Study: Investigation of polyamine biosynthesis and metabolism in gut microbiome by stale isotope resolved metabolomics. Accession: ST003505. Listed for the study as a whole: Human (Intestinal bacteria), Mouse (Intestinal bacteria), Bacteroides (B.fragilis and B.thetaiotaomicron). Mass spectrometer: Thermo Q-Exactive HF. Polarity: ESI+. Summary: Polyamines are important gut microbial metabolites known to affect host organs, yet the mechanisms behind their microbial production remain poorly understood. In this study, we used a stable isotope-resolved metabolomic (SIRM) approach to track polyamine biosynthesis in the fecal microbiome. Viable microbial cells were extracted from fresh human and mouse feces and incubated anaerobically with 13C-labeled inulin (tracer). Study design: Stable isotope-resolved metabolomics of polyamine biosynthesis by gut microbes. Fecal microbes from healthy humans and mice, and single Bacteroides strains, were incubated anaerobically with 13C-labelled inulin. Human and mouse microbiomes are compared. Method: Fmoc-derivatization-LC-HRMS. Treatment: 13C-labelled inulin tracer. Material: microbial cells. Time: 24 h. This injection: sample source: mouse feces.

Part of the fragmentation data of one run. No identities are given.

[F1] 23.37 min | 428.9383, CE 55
56.004 [812]
62.043 [999]
81.091 [824]
91.041 [835]
270.820 [887]
342.824 [967]
345.192 [942]
400.922 [886]

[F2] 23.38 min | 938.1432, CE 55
120.003 [766]
203.118 [885]
267.734 [999]
402.662 [752]
451.812 [899]
620.640 [846]
729.951 [807]
764.797 [815]
771.156 [834]

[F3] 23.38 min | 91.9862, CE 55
53.065 [776]
54.972 [749]
56.926 [760]
59.000 [777]
59.931 [897]
61.931 [716]
62.043 [866]
62.069 [899]
64.007 [801]
75.937 [999]
77.078 [863]
81.048 [935]
82.102 [879]
85.898 [761]

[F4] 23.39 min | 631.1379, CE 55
175.018 [962]
214.007 [811]
258.956 [974]
279.995 [999]
567.094 [933]

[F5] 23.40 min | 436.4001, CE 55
50.659 [823]
56.561 [743]
118.191 [999]
296.941 [932]
353.837 [907]

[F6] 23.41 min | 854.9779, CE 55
64.721 [649]
65.960 [792]
68.695 [737]
84.481 [869]
106.897 [999]
121.808 [736]
148.305 [866]
290.420 [795]
592.251 [814]

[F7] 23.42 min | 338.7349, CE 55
94.234 [871]
128.495 [776]
155.595 [999]
167.952 [856]
170.405 [805]
174.262 [818]
314.596 [886]

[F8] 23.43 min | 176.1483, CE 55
56.382 [763]
62.816 [834]
86.226 [762]
114.522 [786]
128.167 [776]
143.550 [766]
163.410 [999]

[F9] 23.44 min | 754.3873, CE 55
74.046 [750]
76.961 [743]
86.010 [999]
94.977 [791]
355.669 [903]
359.671 [883]
372.841 [897]

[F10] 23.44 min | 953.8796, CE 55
271.167 [667]
674.609 [739]
698.724 [847]
848.255 [999]

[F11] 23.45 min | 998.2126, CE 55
121.073 [999]
175.970 [739]
437.796 [964]
877.657 [893]

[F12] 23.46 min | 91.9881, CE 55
52.748 [942]
73.454 [999]
73.882 [933]
79.788 [846]
87.219 [941]

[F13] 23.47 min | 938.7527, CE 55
66.038 [825]
70.950 [904]
73.060 [870]
102.075 [999]
145.085 [816]
173.112 [866]
408.891 [900]

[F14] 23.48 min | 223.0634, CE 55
50.344 [688]
56.379 [803]
56.394 [779]
58.655 [717]
60.290 [763]
70.733 [777]
82.087 [826]
84.836 [763]
100.561 [970]
114.503 [999]
143.571 [909]

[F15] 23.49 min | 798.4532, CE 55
84.878 [719]
104.855 [665]
266.873 [831]
417.407 [999]

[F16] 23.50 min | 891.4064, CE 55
95.833 [999]
136.707 [990]
202.872 [939]
251.410 [983]
340.776 [864]

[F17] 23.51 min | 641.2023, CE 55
108.901 [843]
224.856 [802]
306.203 [794]
378.893 [915]
420.899 [999]

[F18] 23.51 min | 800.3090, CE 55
71.918 [766]
76.048 [809]
183.910 [960]
416.320 [999]

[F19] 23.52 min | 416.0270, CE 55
58.425 [830]
137.105 [941]
225.583 [995]
283.410 [958]
356.452 [999]

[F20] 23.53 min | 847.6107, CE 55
117.080 [695]
393.290 [728]
402.347 [856]
482.690 [807]
751.848 [879]
803.531 [999]

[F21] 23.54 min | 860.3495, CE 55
105.884 [879]
211.840 [854]
324.099 [825]
652.091 [999]
825.794 [966]

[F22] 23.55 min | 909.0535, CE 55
70.932 [739]
200.804 [906]
402.325 [989]
450.180 [939]
570.093 [999]

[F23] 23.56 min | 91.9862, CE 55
50.896 [912]
62.293 [977]
62.740 [983]
71.745 [999]

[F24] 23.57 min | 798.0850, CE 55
71.158 [740]
115.111 [999]
137.987 [896]
262.491 [859]

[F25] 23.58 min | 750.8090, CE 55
60.970 [671]
74.915 [801]
84.064 [729]
95.968 [882]
153.077 [855]
302.687 [811]
314.256 [853]
384.382 [853]
462.061 [881]
600.739 [999]
677.061 [904]

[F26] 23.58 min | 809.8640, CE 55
109.107 [793]
209.838 [880]
250.126 [761]
372.319 [848]
386.976 [999]
414.299 [831]

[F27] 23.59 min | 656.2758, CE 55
51.974 [676]
59.917 [771]
286.351 [960]
301.670 [789]
369.243 [954]
608.867 [999]

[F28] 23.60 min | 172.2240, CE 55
54.293 [854]
61.532 [901]
64.101 [945]
65.493 [941]
94.129 [999]
110.187 [933]
120.110 [953]

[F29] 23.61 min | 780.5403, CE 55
80.899 [684]
288.832 [957]
288.871 [921]
466.571 [999]

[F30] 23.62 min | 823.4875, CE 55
67.131 [746]
71.466 [782]
79.773 [733]
155.056 [781]
168.238 [785]
223.217 [914]
296.615 [800]
307.817 [999]

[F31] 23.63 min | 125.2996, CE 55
56.550 [999]
66.822 [927]
67.855 [719]
80.552 [832]
93.849 [732]
101.531 [727]
110.365 [739]

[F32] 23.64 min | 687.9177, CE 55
67.978 [800]
178.022 [999]
434.230 [988]
568.979 [996]

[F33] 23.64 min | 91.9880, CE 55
54.109 [893]
65.262 [999]
69.430 [967]

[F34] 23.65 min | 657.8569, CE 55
51.159 [792]
55.325 [773]
60.436 [889]
60.765 [816]
74.311 [766]
112.078 [930]
150.523 [858]
291.347 [774]
392.578 [999]

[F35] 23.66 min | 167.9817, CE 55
50.890 [935]
51.094 [749]
67.374 [891]
70.408 [860]
95.599 [918]
110.550 [872]
114.652 [956]
118.631 [999]

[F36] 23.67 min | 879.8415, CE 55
528.274 [988]
630.407 [890]
637.766 [870]
661.527 [999]

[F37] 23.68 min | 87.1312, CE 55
51.984 [990]
51.993 [832]
52.917 [774]
52.949 [808]
57.925 [827]
75.995 [994]
80.962 [999]

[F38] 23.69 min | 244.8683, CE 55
67.981 [931]
68.055 [983]
204.781 [964]
219.053 [999]

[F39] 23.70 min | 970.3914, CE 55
97.830 [883]
131.414 [980]
150.147 [820]
358.327 [999]

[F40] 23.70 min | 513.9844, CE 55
82.106 [811]
177.965 [837]
275.018 [999]
390.216 [885]

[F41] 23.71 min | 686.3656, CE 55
61.985 [717]
62.967 [730]
68.089 [826]
84.920 [754]
216.890 [993]
492.204 [954]
517.564 [999]
650.467 [941]

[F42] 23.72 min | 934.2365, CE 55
114.041 [906]
156.816 [999]
327.141 [863]
491.249 [924]

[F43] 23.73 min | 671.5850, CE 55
57.057 [792]
57.732 [802]
62.349 [785]
65.672 [867]
69.975 [953]
74.118 [956]
74.451 [925]
133.493 [898]
208.636 [999]
217.420 [878]

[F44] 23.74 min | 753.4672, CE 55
54.428 [712]
56.858 [860]
58.919 [637]
75.332 [738]
76.567 [838]
100.810 [693]
103.547 [716]
325.599 [999]
578.877 [962]

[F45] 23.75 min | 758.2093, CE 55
203.036 [907]
216.101 [961]
317.737 [999]
394.653 [978]
411.175 [916]
624.133 [961]

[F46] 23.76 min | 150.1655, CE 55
52.583 [763]
54.127 [768]
56.011 [738]
62.836 [744]
66.893 [815]
81.492 [999]
99.725 [831]
125.205 [826]

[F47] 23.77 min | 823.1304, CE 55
182.200 [965]
385.004 [842]
402.326 [883]
746.515 [999]

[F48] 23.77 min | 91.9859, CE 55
66.092 [999]
75.950 [935]
80.014 [999]
84.541 [878]

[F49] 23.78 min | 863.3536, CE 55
87.976 [729]
91.985 [768]
95.018 [647]
102.116 [722]
103.913 [742]
572.981 [815]
847.724 [999]

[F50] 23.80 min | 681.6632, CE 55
50.900 [849]
58.897 [753]
79.083 [810]
245.301 [816]
285.270 [984]
292.132 [999]

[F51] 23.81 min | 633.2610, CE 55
76.018 [776]
81.027 [780]
97.054 [722]
275.805 [762]
390.209 [881]
453.689 [856]
561.864 [999]

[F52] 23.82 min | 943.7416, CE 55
67.067 [749]
92.951 [732]
638.313 [960]
900.755 [999]

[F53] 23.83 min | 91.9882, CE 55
53.233 [884]
62.082 [883]
65.954 [999]
73.873 [963]
76.642 [932]
88.373 [959]

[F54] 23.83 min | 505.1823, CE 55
72.049 [793]
79.622 [820]
99.396 [794]
104.035 [855]
125.599 [856]
125.612 [824]
320.567 [999]
383.509 [972]
423.902 [866]

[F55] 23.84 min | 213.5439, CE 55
67.063 [927]
76.927 [967]
82.019 [999]
94.974 [996]

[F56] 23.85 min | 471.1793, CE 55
59.027 [823]
247.272 [999]
346.821 [935]
400.369 [973]

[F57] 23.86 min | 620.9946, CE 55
113.060 [972]
260.066 [999]
307.760 [980]
309.834 [962]

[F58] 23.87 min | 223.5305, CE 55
52.073 [865]
59.000 [769]
59.018 [999]
97.940 [881]

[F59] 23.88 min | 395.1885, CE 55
103.032 [781]
104.898 [999]
171.862 [836]
245.093 [790]
252.051 [808]
296.094 [879]

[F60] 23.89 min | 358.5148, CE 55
79.536 [819]
84.738 [766]
108.645 [974]
124.657 [906]
191.333 [839]
245.528 [871]
246.550 [999]
247.174 [985]

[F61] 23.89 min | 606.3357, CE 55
95.978 [890]
157.924 [999]
222.201 [938]
242.767 [965]

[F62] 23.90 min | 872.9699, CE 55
73.563 [642]
98.797 [738]
116.528 [835]
120.532 [779]
163.380 [764]
167.418 [733]
238.638 [877]
295.866 [742]
349.600 [823]
663.880 [999]

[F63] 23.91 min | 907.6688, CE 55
69.934 [650]
124.039 [767]
227.084 [814]
376.360 [850]
448.347 [859]
851.858 [999]

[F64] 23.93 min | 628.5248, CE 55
58.625 [843]
59.960 [879]
66.476 [782]
81.225 [901]
95.736 [846]
107.729 [846]
107.838 [886]
365.546 [927]
549.739 [999]

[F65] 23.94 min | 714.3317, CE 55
68.401 [832]
123.455 [915]
158.302 [829]
245.760 [934]
332.722 [890]
648.083 [999]

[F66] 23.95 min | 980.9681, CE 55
80.057 [869]
95.995 [829]
105.890 [793]
227.903 [838]
384.287 [893]
409.406 [959]
447.346 [873]
563.462 [901]
661.818 [999]
748.921 [849]

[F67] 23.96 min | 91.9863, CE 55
78.939 [969]
79.869 [999]

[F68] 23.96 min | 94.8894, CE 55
53.062 [904]
75.553 [844]
87.351 [999]

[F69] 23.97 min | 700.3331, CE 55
52.500 [659]
58.268 [624]
62.746 [691]
86.523 [756]
133.605 [813]
136.419 [761]
150.890 [730]
189.083 [849]
252.322 [999]

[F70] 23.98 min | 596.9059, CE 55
66.985 [813]
228.257 [884]
257.120 [951]
371.139 [999]
434.794 [866]

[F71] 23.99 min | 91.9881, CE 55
59.451 [968]
79.449 [999]
82.164 [992]
82.711 [989]
83.035 [995]
88.060 [845]

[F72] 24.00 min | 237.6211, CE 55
53.283 [866]
68.934 [985]
86.555 [835]
132.701 [947]
234.305 [999]

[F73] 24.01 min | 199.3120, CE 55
51.482 [716]
58.640 [763]
69.728 [738]
70.022 [845]
85.017 [987]
89.533 [999]
133.803 [831]

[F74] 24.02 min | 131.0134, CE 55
50.382 [745]
51.136 [784]
51.724 [845]
53.429 [793]
56.749 [790]
58.869 [780]
61.641 [806]
86.692 [999]
91.990 [903]
94.615 [960]

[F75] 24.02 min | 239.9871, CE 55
58.290 [685]
59.958 [837]
68.454 [784]
78.556 [949]
97.640 [811]
123.364 [999]
161.503 [878]

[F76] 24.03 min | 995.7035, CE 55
76.069 [682]
141.924 [863]
161.884 [882]
339.922 [999]
340.205 [852]
603.477 [946]
933.698 [888]

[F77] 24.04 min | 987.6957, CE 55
71.920 [681]
186.109 [698]
497.684 [805]
648.156 [813]
925.437 [999]

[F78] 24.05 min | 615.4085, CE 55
58.698 [729]
60.479 [808]
62.811 [769]
135.015 [999]
175.025 [807]
177.748 [934]
267.687 [946]
270.390 [838]
332.235 [980]

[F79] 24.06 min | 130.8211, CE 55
65.206 [719]
66.218 [761]
66.729 [948]
77.233 [763]
115.785 [999]

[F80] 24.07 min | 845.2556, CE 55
95.997 [999]
290.143 [877]

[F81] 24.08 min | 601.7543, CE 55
118.094 [855]
152.008 [844]
155.080 [793]
168.902 [860]
307.213 [999]
390.311 [826]

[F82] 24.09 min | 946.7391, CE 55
74.076 [737]
74.082 [667]
75.853 [808]
78.822 [793]
99.217 [718]
109.368 [795]
132.379 [999]

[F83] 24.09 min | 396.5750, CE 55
52.009 [684]
96.015 [816]
155.030 [999]
387.841 [937]
389.872 [884]

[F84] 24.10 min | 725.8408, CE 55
60.919 [603]
64.225 [585]
86.488 [715]
99.637 [688]
126.997 [788]
144.233 [818]
146.669 [627]
174.638 [999]
237.640 [762]
475.383 [857]

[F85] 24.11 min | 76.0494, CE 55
50.708 [713]
54.057 [739]
55.032 [857]
55.134 [776]
58.071 [753]
58.208 [999]
61.505 [722]
62.745 [758]
63.591 [753]
66.242 [747]
68.758 [884]
70.023 [752]
70.384 [767]
72.440 [720]

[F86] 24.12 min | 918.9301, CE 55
71.961 [693]
94.032 [959]
125.855 [843]
138.969 [701]
237.782 [835]
433.265 [819]
657.412 [860]
831.632 [999]

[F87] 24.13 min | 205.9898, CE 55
74.653 [907]
86.687 [999]
108.035 [845]
118.534 [918]
200.005 [838]

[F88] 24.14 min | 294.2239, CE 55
54.918 [749]
78.382 [999]
81.568 [860]
101.891 [865]
110.638 [868]
112.476 [839]
115.346 [884]
273.516 [914]

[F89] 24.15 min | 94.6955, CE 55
56.445 [838]
69.392 [921]
71.344 [940]
78.106 [999]
89.052 [942]

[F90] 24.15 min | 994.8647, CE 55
73.066 [785]
77.054 [704]
107.031 [779]
120.033 [786]
126.980 [865]
149.809 [827]
233.756 [999]
276.693 [729]
297.825 [797]
620.011 [983]

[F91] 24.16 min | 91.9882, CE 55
51.177 [824]
57.019 [792]
60.147 [897]
83.757 [948]
87.330 [999]
90.421 [992]
